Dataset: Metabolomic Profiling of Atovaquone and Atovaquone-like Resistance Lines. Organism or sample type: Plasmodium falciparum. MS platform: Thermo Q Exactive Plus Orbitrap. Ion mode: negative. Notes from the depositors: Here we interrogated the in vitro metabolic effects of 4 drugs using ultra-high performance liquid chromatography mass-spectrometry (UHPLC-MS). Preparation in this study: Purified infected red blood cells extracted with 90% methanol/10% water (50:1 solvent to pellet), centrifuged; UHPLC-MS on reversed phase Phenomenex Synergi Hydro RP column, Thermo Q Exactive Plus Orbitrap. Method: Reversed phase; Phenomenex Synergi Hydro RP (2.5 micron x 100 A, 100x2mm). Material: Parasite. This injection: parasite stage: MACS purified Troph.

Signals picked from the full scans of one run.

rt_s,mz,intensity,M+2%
725,257.039,1.4e6,-
725,351.080,1.3e6,2
725,373.062,8.4e5,-
732,261.073,9.5e5,-
733,172.098,1.2e6,-
733,158.119,9.6e5,-
735,138.056,4.5e6,1
735,182.046,9.4e5,-
736,247.057,3.7e6,1
736,200.166,9.8e5,-
740,275.022,1.9e6,2
741,133.014,1.2e8,1
741,115.004,1.6e7,1
741,289.018,2.1e6,-
742,215.017,2.0e6,-
745,147.030,1.5e6,1
746,145.051,1.2e6,-
749,187.061,9.6e5,-
752,245.034,8.8e5,-
755,528.268,3.6e6,4
756,233.103,9.7e5,-
763,261.073,1.7e7,1
763,275.089,3.6e6,1
764,214.181,7.7e6,1
764,188.056,2.5e6,1
764,231.062,2.8e6,2
764,245.078,2.4e6,1
764,117.056,9.8e5,-
768,145.087,4.4e6,1
768,258.207,9.0e5,-
769,112.986,1.2e6,-
771,633.127,1.2e6,-
772,145.014,9.7e6,1
772,305.069,9.5e6,-
772,917.221,8.8e5,-
772,306.067,8.6e5,-
773,611.145,4.5e7,7
773,232.046,1.3e6,-
775,218.067,1.4e6,-
776,259.130,3.3e6,-
778,554.123,1.1e6,7
779,129.019,1.4e6,-
780,145.051,1.2e6,-
781,338.067,2.5e6,5
783,354.062,1.7e6,5
784,191.093,3.1e6,1
785,228.197,2.8e6,-
786,169.048,2.8e6,-
786,190.054,2.4e6,5
786,161.082,1.2e6,-
786,245.034,8.5e5,-
790,128.018,1.0e6,4
791,382.101,9.4e5,-
795,143.071,1.0e6,-
795,402.011,1.0e6,-
798,231.015,9.4e5,-
799,191.020,1.1e7,1
799,115.004,3.9e6,1
800,275.017,6.6e6,2
800,230.176,1.1e6,-
802,271.119,9.4e5,-
802,246.062,8.3e6,1
803,131.071,1.5e6,-
804,604.070,1.3e6,-
805,565.048,1.3e7,4
805,399.010,1.1e6,3
806,297.134,2.0e6,-
807,357.156,1.2e6,-
808,184.986,1.4e7,1
808,338.989,9.3e6,3
808,606.074,8.3e6,5
808,370.979,1.9e6,-
808,368.999,1.5e6,3
809,202.036,7.5e5,-
810,290.968,9.2e5,-
812,742.069,1.0e7,6
812,232.046,4.6e6,1
815,201.077,8.6e5,-
815,320.978,8.0e5,-
815,168.991,1.7e6,1
816,115.040,1.3e6,-
817,320.052,7.9e5,-
817,298.070,1.5e7,2
817,402.995,3.9e6,3
818,442.017,1.3e6,2
818,246.062,2.8e7,1
819,173.009,1.2e6,-
820,396.037,2.8e6,5
820,344.029,2.1e6,4
821,194.927,1.3e7,9
822,216.909,1.3e6,-
823,264.942,3.6e6,5
824,173.082,5.0e6,1
824,166.975,3.0e6,-
825,111.082,1.1e6,-
825,214.181,1.0e7,-
825,154.966,1.1e6,-
826,171.066,7.5e5,-
827,155.071,6.6e6,1
827,215.185,1.3e6,-
